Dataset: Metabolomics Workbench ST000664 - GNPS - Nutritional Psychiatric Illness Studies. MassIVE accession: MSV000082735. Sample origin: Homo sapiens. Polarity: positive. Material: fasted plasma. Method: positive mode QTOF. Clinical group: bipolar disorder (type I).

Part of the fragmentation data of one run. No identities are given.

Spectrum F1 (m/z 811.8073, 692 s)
mz & Abund [%] \\
59.0627 & 16 \\
184.0729 & 100 \\
185.0755 & 13 \\
369.3505 & 15 \\
524.4700 & 5 \\
537.4707 & 4 \\
537.4960 & 10 \\
538.4875 & 27 \\
551.5272 & 6 \\
552.5052 & 23 \\
566.5175 & 11 \\
566.5646 & 7 \\
617.1755 & 5 \\
627.5457 & 5 \\
628.5273 & 5 \\
726.5344 & 9 \\
729.6534 & 7 \\
751.5577 & 6 \\
751.5931 & 5 \\
752.5259 & 5 \\
752.5886 & 8 \\
776.6202 & 6 \\
794.5593 & 8 \\
794.5925 & 5 \\
794.6146 & 4 \\
794.7986 & 15 \\
794.8229 & 4 \\
808.9954 & 14 \\

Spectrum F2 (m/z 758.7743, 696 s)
mz & Abund [%] \\
97.1019 & 4 \\
111.1193 & 4 \\
184.0723 & 100 \\
279.2303 & 4 \\
371.0506 & 3 \\
461.5081 & 32 \\
478.5348 & 8 \\
489.4622 & 4 \\
565.0851 & 3 \\
629.6194 & 6 \\
643.6458 & 4 \\
741.7473 & 65 \\
758.7692 & 57 \\

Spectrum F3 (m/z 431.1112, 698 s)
mz & Abund [%] \\
116.9681 & 15 \\
134.9782 & 3 \\
195.0356 & 69 \\
237.0825 & 100 \\
431.1132 & 9 \\

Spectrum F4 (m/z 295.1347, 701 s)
mz & Abund [%] \\
116.9683 & 51 \\
134.9788 & 6 \\
195.0360 & 94 \\
237.0830 & 100 \\
295.1364 & 4 \\

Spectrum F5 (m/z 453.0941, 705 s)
mz & Abund [%] \\
217.0181 & 32 \\
259.0650 & 100 \\
453.0929 & 32 \\

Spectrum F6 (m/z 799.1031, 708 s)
mz & Abund [%] \\
217.0177 & 54 \\
411.0454 & 100 \\
587.0617 & 4 \\
605.0728 & 28 \\
781.7749 & 4 \\
799.1005 & 16 \\

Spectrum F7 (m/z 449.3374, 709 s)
mz & Abund [%] \\
59.0632 & 97 \\
116.9673 & 4 \\
195.0358 & 12 \\
196.0380 & 5 \\
232.9787 & 4 \\
238.9989 & 4 \\
254.9735 & 5 \\
255.1844 & 3 \\
293.0021 & 4 \\
361.0384 & 5 \\
388.9702 & 3 \\
449.3356 & 100 \\

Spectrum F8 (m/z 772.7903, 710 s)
mz & Abund [%] \\
97.1023 & 4 \\
111.1170 & 4 \\
184.0735 & 3 \\
279.2328 & 5 \\
298.2751 & 5 \\
475.5223 & 50 \\
492.5486 & 9 \\
643.6412 & 5 \\
755.7570 & 98 \\
772.7863 & 100 \\

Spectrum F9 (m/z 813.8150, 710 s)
mz & Abund [%] \\
59.0628 & 14 \\
184.0730 & 100 \\
628.5447 & 5 \\
813.8112 & 76 \\

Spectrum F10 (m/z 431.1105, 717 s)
mz & Abund [%] \\
116.9682 & 16 \\
134.9789 & 3 \\
195.0360 & 69 \\
237.0830 & 100 \\
431.1115 & 11 \\

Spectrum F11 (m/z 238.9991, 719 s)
mz & Abund [%] \\
59.0521 & 7 \\
77.0396 & 5 \\
80.9484 & 7 \\
88.9367 & 4 \\
98.9728 & 2 \\
105.0329 & 27 \\
114.9538 & 5 \\
116.9687 & 55 \\
117.9720 & 18 \\
118.9764 & 6 \\
133.0834 & 3 \\
133.1030 & 2 \\
134.9802 & 2 \\
135.9779 & 3 \\
152.8882 & 4 \\
160.9831 & 4 \\
160.9961 & 3 \\
163.0747 & 43 \\
180.9761 & 5 \\
193.1216 & 2 \\
195.0353 & 4 \\
196.0383 & 19 \\
197.0401 & 49 \\
221.0924 & 3 \\
221.1564 & 2 \\
221.1889 & 2 \\
222.1033 & 2 \\
239.0001 & 100 \\

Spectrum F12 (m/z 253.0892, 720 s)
mz & Abund [%] \\
59.0630 & 44 \\
116.9680 & 71 \\
134.9783 & 6 \\
195.0359 & 100 \\
253.0888 & 12 \\

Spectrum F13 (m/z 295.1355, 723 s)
mz & Abund [%] \\
116.9682 & 53 \\
134.9785 & 7 \\
195.0359 & 96 \\
237.0831 & 100 \\
295.1367 & 4 \\

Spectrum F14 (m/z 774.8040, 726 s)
mz & Abund [%] \\
97.1026 & 4 \\
111.1168 & 3 \\
125.1311 & 3 \\
139.1485 & 3 \\
153.1620 & 2 \\
181.1954 & 2 \\
184.0733 & 7 \\
245.2295 & 3 \\
263.2380 & 5 \\
281.2487 & 4 \\
300.2865 & 2 \\
475.5213 & 57 \\
477.5394 & 3 \\
492.5505 & 6 \\
715.4509 & 6 \\
757.7740 & 21 \\
774.8036 & 100 \\

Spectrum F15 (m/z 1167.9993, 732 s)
mz & Abund [%] \\
429.3714 & 100 \\
445.3653 & 33 \\
503.4188 & 4 \\
1167.9943 & 69 \\

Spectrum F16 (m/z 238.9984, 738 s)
mz & Abund [%] \\
59.0513 & 5 \\
77.0412 & 4 \\
79.0542 & 2 \\
80.9501 & 4 \\
88.9366 & 4 \\
89.9400 & 2 \\
95.0898 & 2 \\
105.0336 & 23 \\
114.9540 & 3 \\
116.9684 & 54 \\
117.0918 & 2 \\
117.9711 & 18 \\
118.9748 & 3 \\
133.0838 & 3 \\
136.9793 & 2 \\
151.0854 & 2 \\
152.8914 & 4 \\
154.9892 & 2 \\
163.0751 & 35 \\
178.9621 & 2 \\
180.9786 & 9 \\
195.0372 & 5 \\
196.0388 & 19 \\
196.9766 & 2 \\
197.0413 & 39 \\
221.0529 & 4 \\
222.1543 & 5 \\
238.9995 & 100 \\

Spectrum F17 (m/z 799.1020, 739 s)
mz & Abund [%] \\
217.0175 & 63 \\
411.0469 & 100 \\
587.0635 & 5 \\
605.0755 & 30 \\
799.1017 & 17 \\

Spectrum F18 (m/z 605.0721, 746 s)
mz & Abund [%] \\
217.0177 & 100 \\
411.0465 & 90 \\
605.0759 & 12 \\

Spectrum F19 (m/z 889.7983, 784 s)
mz & Abund [%] \\
59.0630 & 7 \\
575.5043 & 1 \\
589.5005 & 2 \\
590.5209 & 4 \\
592.5324 & 2 \\
804.5460 & 7 \\
804.5792 & 1 \\
807.5837 & 1 \\
829.5716 & 1 \\
829.8704 & 1 \\
886.9026 & 1 \\
889.7930 & 100 \\

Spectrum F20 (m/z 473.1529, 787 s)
mz & Abund [%] \\
116.9679 & 16 \\
195.0357 & 80 \\
237.0826 & 100 \\
279.0915 & 11 \\
473.1559 & 21 \\

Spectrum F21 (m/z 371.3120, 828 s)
mz & Abund [%] \\
59.0628 & 32 \\
116.9681 & 44 \\
129.0537 & 4 \\
134.9785 & 4 \\
184.8567 & 4 \\
195.0357 & 100 \\
232.9823 & 4 \\
268.2625 & 7 \\
268.9502 & 11 \\
293.0029 & 4 \\
310.9946 & 13 \\
329.0071 & 21 \\
353.0443 & 10 \\
354.3725 & 4 \\

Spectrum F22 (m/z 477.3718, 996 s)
mz & Abund [%] \\
59.0631 & 72 \\
195.0364 & 30 \\
217.0196 & 9 \\
223.0305 & 10 \\
256.9638 & 4 \\
259.0668 & 10 \\
269.0370 & 2 \\
283.1082 & 4 \\
283.2008 & 6 \\
283.2317 & 7 \\
314.9776 & 14 \\
315.0301 & 4 \\
348.0008 & 2 \\
356.9560 & 11 \\
372.9659 & 13 \\
372.9904 & 3 \\
398.9698 & 11 \\
416.9037 & 4 \\
416.9800 & 28 \\
417.0545 & 37 \\
417.1483 & 5 \\
417.1696 & 4 \\
458.9747 & 3 \\
460.2712 & 7 \\
477.3683 & 100 \\

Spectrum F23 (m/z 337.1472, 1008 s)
mz & Abund [%] \\
59.0626 & 32 \\
174.9195 & 4 \\
195.0343 & 4 \\
201.0462 & 22 \\
216.9490 & 10 \\
217.0202 & 4 \\
232.9814 & 9 \\
238.0866 & 3 \\
276.9532 & 6 \\
277.0248 & 13 \\
277.1181 & 4 \\
279.0931 & 100 \\
337.1431 & 32 \\

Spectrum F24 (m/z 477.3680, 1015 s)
mz & Abund [%] \\
59.0626 & 100 \\
195.0331 & 24 \\
217.0220 & 15 \\
232.9807 & 12 \\
238.8611 & 12 \\
241.0936 & 15 \\
254.8917 & 18 \\
283.2333 & 20 \\
289.9109 & 10 \\
296.9156 & 14 \\
312.9323 & 10 \\
312.9610 & 14 \\
313.0247 & 10 \\
314.9887 & 37 \\
345.0949 & 11 \\
356.9585 & 41 \\
357.0004 & 33 \\
357.1439 & 15 \\
372.9446 & 38 \\
372.9871 & 23 \\
374.9793 & 11 \\
416.9576 & 20 \\
417.0519 & 89 \\
417.1867 & 12 \\
433.0453 & 12 \\
442.3091 & 17 \\
460.2840 & 56 \\
477.3710 & 89 \\

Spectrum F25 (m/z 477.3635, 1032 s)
mz & Abund [%] \\
59.0631 & 57 \\
195.0352 & 17 \\
217.0176 & 15 \\
241.1069 & 8 \\
254.8921 & 7 \\
283.2274 & 6 \\
298.8823 & 7 \\
312.9209 & 6 \\
314.9880 & 25 \\
333.0360 & 7 \\
345.0806 & 11 \\
347.9904 & 6 \\
356.9656 & 11 \\
372.9570 & 6 \\
374.9702 & 14 \\
390.9323 & 8 \\
394.9704 & 17 \\
415.2875 & 7 \\
416.9603 & 29 \\
416.9870 & 17 \\
417.0597 & 25 \\
417.1485 & 8 \\
419.1054 & 6 \\
419.1837 & 8 \\
432.9672 & 7 \\
442.3385 & 9 \\
460.2818 & 13 \\
477.3612 & 100 \\

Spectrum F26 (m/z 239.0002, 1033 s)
mz & Abund [%] \\
59.0505 & 5 \\
59.0593 & 2 \\
77.0412 & 8 \\
80.9492 & 11 \\
88.9358 & 5 \\
100.9743 & 3 \\
101.9504 & 2 \\
105.0341 & 23 \\
116.9674 & 62 \\
117.9716 & 16 \\
118.9745 & 4 \\
119.0842 & 3 \\
134.9762 & 4 \\
136.9849 & 4 \\
138.9718 & 2 \\
152.8885 & 2 \\
160.9879 & 9 \\
161.9848 & 2 \\
163.0745 & 40 \\
178.9592 & 5 \\
180.9791 & 16 \\
196.0389 & 22 \\
197.0411 & 52 \\
221.0516 & 2 \\
239.0011 & 100 \\

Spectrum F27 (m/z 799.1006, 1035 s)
mz & Abund [%] \\
217.0173 & 60 \\
393.0345 & 3 \\
411.0462 & 100 \\
587.0560 & 5 \\
605.0750 & 31 \\
799.1024 & 16 \\

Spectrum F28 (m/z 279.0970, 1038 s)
mz & Abund [%] \\
98.9760 & 100 \\
149.0231 & 55 \\
158.0122 & 5 \\
158.9964 & 76 \\
159.0326 & 35 \\
173.0512 & 5 \\
177.0070 & 7 \\
177.0436 & 4 \\
201.0461 & 51 \\
205.0856 & 5 \\
219.0188 & 5 \\
219.0538 & 20 \\
219.0898 & 5 \\

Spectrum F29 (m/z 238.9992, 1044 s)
mz & Abund [%] \\
59.0507 & 3 \\
59.0608 & 2 \\
77.0392 & 5 \\
80.9491 & 7 \\
88.9386 & 4 \\
98.9765 & 3 \\
101.9512 & 4 \\
105.0345 & 19 \\
114.9515 & 4 \\
116.9680 & 70 \\
117.9715 & 19 \\
118.9753 & 4 \\
134.9785 & 3 \\
160.9881 & 6 \\
163.0747 & 42 \\
180.9772 & 17 \\
195.0358 & 4 \\
196.0396 & 23 \\
197.0406 & 54 \\
238.9996 & 100 \\

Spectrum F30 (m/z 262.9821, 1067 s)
mz & Abund [%] \\
82.9992 & 12 \\
98.9752 & 7 \\
101.0098 & 19 \\
101.9507 & 6 \\
104.9927 & 74 \\
105.0287 & 2 \\
111.0029 & 3 \\
116.9674 & 2 \\
142.9764 & 6 \\
143.0190 & 15 \\
143.0538 & 16 \\
161.0289 & 4 \\
161.0645 & 6 \\
162.0052 & 6 \\
180.9791 & 14 \\
195.0342 & 4 \\
203.0761 & 15 \\
203.1105 & 8 \\
204.9767 & 4 \\
220.9646 & 4 \\
221.0846 & 4 \\
262.9822 & 100 \\

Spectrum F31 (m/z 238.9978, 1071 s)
mz & Abund [%] \\
55.0568 & 3 \\
59.0513 & 5 \\
77.0424 & 5 \\
88.9369 & 2 \\
98.9756 & 3 \\
105.0333 & 21 \\
114.9531 & 4 \\
116.9681 & 33 \\
117.9724 & 7 \\
118.9730 & 2 \\
119.0865 & 2 \\
134.9828 & 2 \\
136.9212 & 6 \\
152.8913 & 5 \\
153.0734 & 3 \\
160.9962 & 3 \\
163.0741 & 41 \\
164.9183 & 3 \\
178.9507 & 2 \\
178.9872 & 2 \\
180.9797 & 12 \\
195.0322 & 2 \\
196.0387 & 10 \\
197.0413 & 19 \\
221.1183 & 2 \\
223.1239 & 2 \\
224.1338 & 2 \\
238.9988 & 100 \\

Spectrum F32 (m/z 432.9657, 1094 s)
mz & Abund [%] \\
98.9767 & 8 \\
174.9415 & 4 \\
195.0343 & 6 \\
214.9534 & 7 \\
216.9496 & 8 \\
256.9659 & 100 \\
264.8587 & 5 \\
270.8597 & 5 \\
274.8789 & 5 \\
274.9763 & 15 \\
293.0008 & 5 \\
304.8682 & 6 \\
306.8636 & 3 \\
310.8858 & 8 \\
312.9846 & 3 \\
313.0356 & 6 \\
330.8777 & 6 \\
350.9496 & 15 \\
372.9411 & 12 \\
374.9402 & 24 \\
388.8820 & 11 \\
390.9935 & 4 \\
414.8552 & 4 \\
414.9511 & 76 \\
414.9785 & 12 \\
415.2513 & 5 \\
432.9663 & 21 \\
